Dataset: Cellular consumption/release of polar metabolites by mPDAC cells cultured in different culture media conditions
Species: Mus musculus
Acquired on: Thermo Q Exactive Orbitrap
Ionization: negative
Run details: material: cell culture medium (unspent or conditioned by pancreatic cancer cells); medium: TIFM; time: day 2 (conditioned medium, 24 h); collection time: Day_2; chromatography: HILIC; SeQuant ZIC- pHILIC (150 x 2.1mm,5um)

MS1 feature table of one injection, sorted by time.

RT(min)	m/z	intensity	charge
11.53	320.070	9.5e4	-
11.53	137.036	8.2e4	-
11.53	299.017	7.2e4	-
11.53	325.079	6.7e4	-
11.53	396.995	6.2e4	-
11.53	256.912	5.7e4	-
11.53	423.057	3.0e4	-
11.53	198.919	2.0e4	-
11.55	352.893	1.9e5	-
11.55	131.036	3.9e4	-
11.55	430.871	3.0e4	-
11.55	418.977	2.7e4	-
11.55	108.030	2.2e4	-
11.57	272.949	1.8e5	-
11.57	336.890	8.2e4	-
11.57	165.021	7.5e4	-
11.57	412.860	4.5e4	-
11.57	362.999	4.2e4	-
11.57	523.387	2.1e4	-
11.59	133.030	1.5e5	-
11.59	394.935	8.1e4	-
11.59	296.059	7.0e4	-
11.59	312.985	4.1e4	-
11.59	446.980	3.7e4	-
11.59	356.865	3.6e4	-
11.59	130.088	2.7e4	-
11.59	198.993	2.7e4	-
11.59	316.965	2.6e4	-
11.59	386.949	2.1e4	-
11.59	157.125	2.1e4	-
11.61	392.860	8.3e4	1
11.61	183.056	4.9e4	-
11.61	296.871	3.6e4	-
11.61	156.937	2.9e4	-
11.61	367.013	2.3e4	-
11.63	272.926	2.3e5	-
11.63	350.904	1.7e5	1
11.63	236.904	1.2e5	-
11.63	313.971	1.1e5	-
11.63	355.013	1.1e5	-
11.63	361.010	8.7e4	-
11.63	255.915	6.8e4	-
11.63	315.882	6.0e4	-
11.63	94.993	2.9e4	-
11.65	306.982	9.6e4	-
11.65	283.032	5.8e4	-
11.65	358.890	4.0e4	-
11.65	412.029	3.6e4	-
11.65	470.838	3.3e4	-
11.65	174.939	2.6e4	-
11.65	280.912	2.3e4	-
11.65	276.897	2.1e4	-
11.67	332.893	1.9e5	1
11.67	410.871	1.2e5	-
11.67	374.850	8.2e4	-
11.67	384.960	8.0e4	-
11.67	316.879	3.7e4	-
11.67	256.919	3.6e4	-
11.67	456.849	2.9e4	-
11.67	74.025	2.7e4	-
11.67	181.047	2.6e4	-
11.67	393.946	2.6e4	-
11.67	434.817	2.5e4	-
11.67	436.868	2.2e4	-
11.69	274.874	5.3e4	-
11.69	488.849	3.7e4	-
11.69	340.996	2.3e4	-
11.69	316.889	2.0e4	-
11.71	241.003	6.6e4	-
11.71	318.982	6.4e4	-
11.71	278.923	4.7e4	-
11.71	368.915	4.0e4	-
11.71	470.924	2.4e4	-
11.71	127.012	2.0e4	-
11.71	182.999	2.0e4	-
11.73	152.988	2.3e5	-
11.73	482.106	1.2e5	-
11.73	392.946	1.2e5	-
11.73	175.948	8.6e4	-
11.73	580.104	7.5e4	-
11.73	315.968	4.7e4	-
11.73	240.549	4.3e4	-
11.73	294.883	3.3e4	-
11.73	151.027	2.7e4	-
11.73	468.849	2.4e4	-
11.73	662.402	2.3e4	-
11.73	335.104	2.3e4	-
11.73	174.940	2.2e4	-
11.73	256.238	2.1e4	-
11.75	176.945	6.1e4	-
11.75	338.890	2.7e4	-
11.75	196.931	2.6e4	-
11.75	396.959	2.1e4	-
11.77	253.926	1.7e5	1
11.77	504.871	8.2e4	1
11.77	313.893	5.3e4	-
11.77	486.860	4.9e4	-
11.77	176.953	3.5e4	-
11.77	195.074	3.3e4	-
11.77	391.949	3.1e4	-
